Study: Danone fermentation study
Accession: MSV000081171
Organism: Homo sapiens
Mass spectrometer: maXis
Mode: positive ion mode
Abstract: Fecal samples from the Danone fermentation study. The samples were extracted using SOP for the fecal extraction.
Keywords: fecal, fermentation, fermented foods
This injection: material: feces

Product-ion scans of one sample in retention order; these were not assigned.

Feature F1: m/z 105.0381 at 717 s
77.038 (rel. int. 100.0)
95.052 (rel. int. 91.5)

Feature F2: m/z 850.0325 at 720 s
125.989 (rel. int. 6.4)
185.947 (rel. int. 9.5)
228.921 (rel. int. 5.5)
236.962 (rel. int. 6.0)
261.108 (rel. int. 5.2)
319.928 (rel. int. 7.1)
359.948 (rel. int. 10.0)
365.121 (rel. int. 7.6)
365.993 (rel. int. 5.5)
391.967 (rel. int. 5.5)
395.947 (rel. int. 5.0)
428.303 (rel. int. 5.5)
508.877 (rel. int. 5.7)
514.663 (rel. int. 6.4)
532.767 (rel. int. 6.0)
543.968 (rel. int. 7.9)
619.168 (rel. int. 5.7)
659.621 (rel. int. 5.2)
675.974 (rel. int. 11.2)
677.008 (rel. int. 5.2)
684.888 (rel. int. 6.0)
702.520 (rel. int. 7.4)
717.331 (rel. int. 6.9)
782.771 (rel. int. 6.7)
806.870 (rel. int. 6.2)
807.923 (rel. int. 11.4)
808.006 (rel. int. 100.0)
809.017 (rel. int. 22.1)

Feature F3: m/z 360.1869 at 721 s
105.032 (rel. int. 20.4)
163.075 (rel. int. 100.0)
164.080 (rel. int. 11.4)

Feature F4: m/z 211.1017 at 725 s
105.033 (rel. int. 49.8)
106.038 (rel. int. 4.4)
149.058 (rel. int. 100.0)
150.061 (rel. int. 10.3)

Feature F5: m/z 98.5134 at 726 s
78.000 (rel. int. 63.6)
86.922 (rel. int. 40.0)
87.001 (rel. int. 61.8)
96.009 (rel. int. 100.0)

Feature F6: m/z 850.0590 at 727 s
149.054 (rel. int. 5.9)
166.024 (rel. int. 5.3)
173.006 (rel. int. 6.8)
183.903 (rel. int. 7.0)
233.075 (rel. int. 5.9)
234.956 (rel. int. 7.2)
245.933 (rel. int. 11.6)
250.909 (rel. int. 5.7)
299.921 (rel. int. 9.0)
316.921 (rel. int. 7.0)
337.935 (rel. int. 6.3)
379.019 (rel. int. 5.7)
429.888 (rel. int. 6.3)
431.947 (rel. int. 7.4)
451.943 (rel. int. 7.7)
461.983 (rel. int. 6.1)
543.961 (rel. int. 6.3)
564.031 (rel. int. 6.8)
584.968 (rel. int. 6.6)
621.945 (rel. int. 5.7)
639.395 (rel. int. 8.1)
675.986 (rel. int. 16.8)
677.964 (rel. int. 6.1)
807.915 (rel. int. 7.0)
807.996 (rel. int. 100.0)
809.002 (rel. int. 15.1)
809.058 (rel. int. 9.0)
850.049 (rel. int. 34.4)

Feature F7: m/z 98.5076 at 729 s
87.004 (rel. int. 61.2)
90.946 (rel. int. 19.0)
96.007 (rel. int. 100.0)

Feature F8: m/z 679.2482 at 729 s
164.075 (rel. int. 4.8)
335.146 (rel. int. 5.0)
337.103 (rel. int. 79.5)
338.120 (rel. int. 15.0)
365.093 (rel. int. 4.1)
365.133 (rel. int. 100.0)
366.137 (rel. int. 32.0)
368.042 (rel. int. 5.5)
369.753 (rel. int. 5.3)
465.763 (rel. int. 4.8)
575.696 (rel. int. 4.1)
606.744 (rel. int. 5.5)
640.253 (rel. int. 4.3)

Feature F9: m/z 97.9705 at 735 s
74.954 (rel. int. 35.8)
86.008 (rel. int. 59.7)
96.009 (rel. int. 100.0)
97.969 (rel. int. 89.6)

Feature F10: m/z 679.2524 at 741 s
149.066 (rel. int. 5.0)
337.106 (rel. int. 37.5)
338.050 (rel. int. 4.3)
338.114 (rel. int. 9.5)
365.136 (rel. int. 100.0)
366.138 (rel. int. 17.8)
367.156 (rel. int. 9.2)
381.923 (rel. int. 4.3)
601.878 (rel. int. 4.2)

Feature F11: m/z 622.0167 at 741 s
105.032 (rel. int. 26.2)
185.948 (rel. int. 32.5)
206.965 (rel. int. 33.7)
208.901 (rel. int. 35.0)
210.928 (rel. int. 26.2)
233.085 (rel. int. 81.2)
266.918 (rel. int. 32.5)
287.922 (rel. int. 26.2)
290.927 (rel. int. 28.7)
313.808 (rel. int. 32.5)
331.950 (rel. int. 53.7)
335.174 (rel. int. 26.2)
337.102 (rel. int. 100.0)
338.106 (rel. int. 28.7)
347.023 (rel. int. 26.2)
351.941 (rel. int. 32.5)
355.920 (rel. int. 26.2)
393.960 (rel. int. 41.2)
402.766 (rel. int. 27.5)
432.840 (rel. int. 31.2)
433.913 (rel. int. 32.5)
435.115 (rel. int. 33.7)
456.359 (rel. int. 35.0)
470.450 (rel. int. 38.7)
472.841 (rel. int. 33.7)
475.980 (rel. int. 58.7)
539.996 (rel. int. 40.0)
558.903 (rel. int. 27.5)

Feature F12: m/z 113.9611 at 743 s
85.064 (rel. int. 6.7)
88.952 (rel. int. 4.1)
90.946 (rel. int. 72.6)
97.046 (rel. int. 4.5)
100.941 (rel. int. 27.8)
108.958 (rel. int. 12.0)
113.963 (rel. int. 100.0)

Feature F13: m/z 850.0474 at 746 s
182.973 (rel. int. 6.7)
183.967 (rel. int. 5.4)
185.947 (rel. int. 5.2)
233.083 (rel. int. 7.2)
233.734 (rel. int. 5.4)
245.942 (rel. int. 5.6)
247.914 (rel. int. 5.8)
248.919 (rel. int. 8.1)
265.009 (rel. int. 6.3)
278.974 (rel. int. 4.9)
297.963 (rel. int. 5.2)
299.926 (rel. int. 4.9)
354.176 (rel. int. 5.4)
401.900 (rel. int. 6.1)
411.925 (rel. int. 6.1)
553.465 (rel. int. 7.9)
583.976 (rel. int. 5.6)
655.975 (rel. int. 7.4)
662.988 (rel. int. 6.3)
675.784 (rel. int. 7.0)
675.972 (rel. int. 8.5)
679.214 (rel. int. 6.1)
684.796 (rel. int. 5.2)
789.990 (rel. int. 5.6)
794.524 (rel. int. 5.4)
808.002 (rel. int. 100.0)
809.008 (rel. int. 22.5)
850.037 (rel. int. 23.8)

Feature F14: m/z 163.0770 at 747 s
99.969 (rel. int. 5.4)
105.031 (rel. int. 91.9)
116.970 (rel. int. 5.9)
117.973 (rel. int. 4.6)
131.973 (rel. int. 6.6)
133.955 (rel. int. 4.4)
144.942 (rel. int. 7.8)
146.936 (rel. int. 7.6)
163.076 (rel. int. 100.0)

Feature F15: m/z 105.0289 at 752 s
77.034 (rel. int. 15.6)
95.049 (rel. int. 16.4)
105.032 (rel. int. 100.0)

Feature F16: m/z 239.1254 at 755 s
97.100 (rel. int. 4.7)
99.083 (rel. int. 4.7)
105.033 (rel. int. 31.1)
106.036 (rel. int. 4.2)
117.089 (rel. int. 5.4)
150.984 (rel. int. 5.2)
163.075 (rel. int. 100.0)
167.057 (rel. int. 5.7)
171.921 (rel. int. 5.2)
192.010 (rel. int. 4.1)
204.938 (rel. int. 5.1)
211.939 (rel. int. 8.1)
215.993 (rel. int. 4.1)
236.944 (rel. int. 4.1)

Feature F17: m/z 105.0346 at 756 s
77.038 (rel. int. 11.2)
95.051 (rel. int. 3.5)
105.032 (rel. int. 100.0)

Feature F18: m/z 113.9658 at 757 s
79.055 (rel. int. 6.3)
90.946 (rel. int. 68.8)
100.939 (rel. int. 6.9)
108.960 (rel. int. 9.5)
113.962 (rel. int. 100.0)

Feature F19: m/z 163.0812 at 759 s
105.033 (rel. int. 100.0)
106.036 (rel. int. 32.4)
129.971 (rel. int. 16.8)
134.955 (rel. int. 13.5)

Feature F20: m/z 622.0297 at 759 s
138.964 (rel. int. 7.3)
175.971 (rel. int. 6.5)
191.953 (rel. int. 6.8)
218.019 (rel. int. 8.1)
251.931 (rel. int. 5.8)
261.115 (rel. int. 6.5)
262.905 (rel. int. 6.0)
269.935 (rel. int. 6.0)
286.948 (rel. int. 5.8)
307.155 (rel. int. 6.0)
331.948 (rel. int. 6.5)
337.100 (rel. int. 6.0)
356.963 (rel. int. 7.6)
373.231 (rel. int. 6.0)
376.891 (rel. int. 9.3)
391.981 (rel. int. 6.8)
404.939 (rel. int. 7.3)
416.837 (rel. int. 6.0)
428.350 (rel. int. 7.6)
459.890 (rel. int. 9.1)
469.067 (rel. int. 7.3)
483.722 (rel. int. 6.8)
524.518 (rel. int. 6.0)
524.795 (rel. int. 6.0)
527.873 (rel. int. 5.8)
540.004 (rel. int. 12.8)
558.023 (rel. int. 12.1)
622.024 (rel. int. 100.0)

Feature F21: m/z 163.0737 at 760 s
105.030 (rel. int. 71.2)
106.036 (rel. int. 8.2)
111.873 (rel. int. 8.9)
113.032 (rel. int. 9.9)
113.958 (rel. int. 6.4)
118.997 (rel. int. 5.4)
121.104 (rel. int. 7.1)
125.005 (rel. int. 5.9)
150.984 (rel. int. 5.9)
163.075 (rel. int. 100.0)

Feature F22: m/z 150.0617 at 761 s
77.035 (rel. int. 8.3)
98.940 (rel. int. 7.1)
105.033 (rel. int. 100.0)
106.036 (rel. int. 43.3)
111.963 (rel. int. 10.3)
120.980 (rel. int. 13.9)
122.050 (rel. int. 9.1)
132.002 (rel. int. 13.1)
132.970 (rel. int. 6.4)
139.985 (rel. int. 7.1)
146.028 (rel. int. 8.3)
150.062 (rel. int. 74.6)

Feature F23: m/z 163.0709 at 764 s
75.022 (rel. int. 8.2)
91.051 (rel. int. 6.7)
105.033 (rel. int. 92.7)
118.941 (rel. int. 7.6)
122.030 (rel. int. 9.4)
129.946 (rel. int. 9.1)
137.008 (rel. int. 5.8)
139.986 (rel. int. 7.9)
159.954 (rel. int. 5.0)
163.074 (rel. int. 100.0)

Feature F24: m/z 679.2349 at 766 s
319.887 (rel. int. 4.5)
337.068 (rel. int. 6.9)
337.102 (rel. int. 61.0)
338.108 (rel. int. 13.2)
344.304 (rel. int. 5.2)
365.134 (rel. int. 100.0)
366.143 (rel. int. 27.1)
569.165 (rel. int. 4.1)

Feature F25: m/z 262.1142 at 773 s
95.053 (rel. int. 18.0)
105.033 (rel. int. 23.7)
137.086 (rel. int. 11.3)
161.107 (rel. int. 11.3)
176.944 (rel. int. 10.8)
198.961 (rel. int. 13.9)
224.967 (rel. int. 11.9)
234.908 (rel. int. 11.9)
235.003 (rel. int. 11.3)
244.078 (rel. int. 12.9)
252.920 (rel. int. 8.8)
254.922 (rel. int. 11.3)
262.112 (rel. int. 100.0)

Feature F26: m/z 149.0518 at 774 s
84.951 (rel. int. 5.3)
105.032 (rel. int. 100.0)
106.035 (rel. int. 6.6)
116.033 (rel. int. 4.9)
123.987 (rel. int. 4.3)
130.008 (rel. int. 6.2)
130.966 (rel. int. 4.3)

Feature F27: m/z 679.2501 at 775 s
262.846 (rel. int. 5.4)
285.064 (rel. int. 7.9)
337.107 (rel. int. 71.8)
338.111 (rel. int. 16.3)
365.134 (rel. int. 100.0)
366.102 (rel. int. 5.6)
366.140 (rel. int. 27.4)
443.710 (rel. int. 5.6)
467.042 (rel. int. 4.1)
487.971 (rel. int. 6.4)
531.015 (rel. int. 5.6)
553.034 (rel. int. 4.3)
559.448 (rel. int. 4.6)
581.365 (rel. int. 4.1)
608.006 (rel. int. 5.3)
628.166 (rel. int. 4.6)
630.529 (rel. int. 5.7)

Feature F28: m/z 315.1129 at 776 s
105.033 (rel. int. 10.3)
149.058 (rel. int. 100.0)
150.061 (rel. int. 10.5)

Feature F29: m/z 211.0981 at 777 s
84.959 (rel. int. 4.8)
105.032 (rel. int. 43.5)
149.059 (rel. int. 100.0)
150.061 (rel. int. 11.1)

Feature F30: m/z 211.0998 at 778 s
95.050 (rel. int. 8.9)
97.963 (rel. int. 5.4)
105.033 (rel. int. 54.9)
106.035 (rel. int. 7.7)
125.986 (rel. int. 5.7)
135.113 (rel. int. 4.3)
148.997 (rel. int. 4.3)
149.058 (rel. int. 100.0)
150.064 (rel. int. 11.4)
174.981 (rel. int. 4.3)

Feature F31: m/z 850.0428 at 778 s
154.939 (rel. int. 10.1)
245.934 (rel. int. 11.7)
247.941 (rel. int. 7.0)
248.909 (rel. int. 12.0)
297.926 (rel. int. 7.6)
318.947 (rel. int. 8.9)
319.933 (rel. int. 8.2)
322.959 (rel. int. 8.5)
328.961 (rel. int. 12.3)
331.043 (rel. int. 7.6)
380.028 (rel. int. 9.2)
399.078 (rel. int. 8.2)
433.179 (rel. int. 9.8)
441.999 (rel. int. 7.9)
558.608 (rel. int. 7.3)
565.946 (rel. int. 11.7)
578.815 (rel. int. 8.9)
660.018 (rel. int. 8.2)
675.975 (rel. int. 17.7)
698.457 (rel. int. 8.9)
701.421 (rel. int. 7.9)
760.732 (rel. int. 9.2)
808.004 (rel. int. 100.0)
808.976 (rel. int. 16.5)
809.038 (rel. int. 12.7)
810.031 (rel. int. 7.3)
817.922 (rel. int. 9.5)
850.039 (rel. int. 19.6)

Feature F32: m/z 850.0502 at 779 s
216.952 (rel. int. 4.8)
245.936 (rel. int. 5.3)
270.800 (rel. int. 4.2)
388.977 (rel. int. 5.9)
412.946 (rel. int. 4.1)
451.957 (rel. int. 6.5)
563.960 (rel. int. 5.1)
617.085 (rel. int. 5.9)
655.966 (rel. int. 5.6)
675.979 (rel. int. 12.7)
750.786 (rel. int. 4.1)
807.847 (rel. int. 4.2)
808.002 (rel. int. 100.0)
809.000 (rel. int. 16.6)
850.055 (rel. int. 29.0)

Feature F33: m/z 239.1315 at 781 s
97.101 (rel. int. 6.9)
105.029 (rel. int. 32.3)
106.035 (rel. int. 5.3)
118.925 (rel. int. 8.8)
123.038 (rel. int. 7.5)
133.087 (rel. int. 10.7)
136.895 (rel. int. 6.3)
160.939 (rel. int. 8.1)
161.125 (rel. int. 7.5)
163.076 (rel. int. 100.0)
164.076 (rel. int. 7.5)
170.970 (rel. int. 6.6)
175.921 (rel. int. 6.9)
188.921 (rel. int. 12.2)
193.936 (rel. int. 7.2)
196.124 (rel. int. 8.1)
198.900 (rel. int. 6.9)
209.018 (rel. int. 7.2)
212.989 (rel. int. 7.5)
215.933 (rel. int. 6.3)
216.922 (rel. int. 7.2)
224.991 (rel. int. 6.6)
227.963 (rel. int. 8.1)
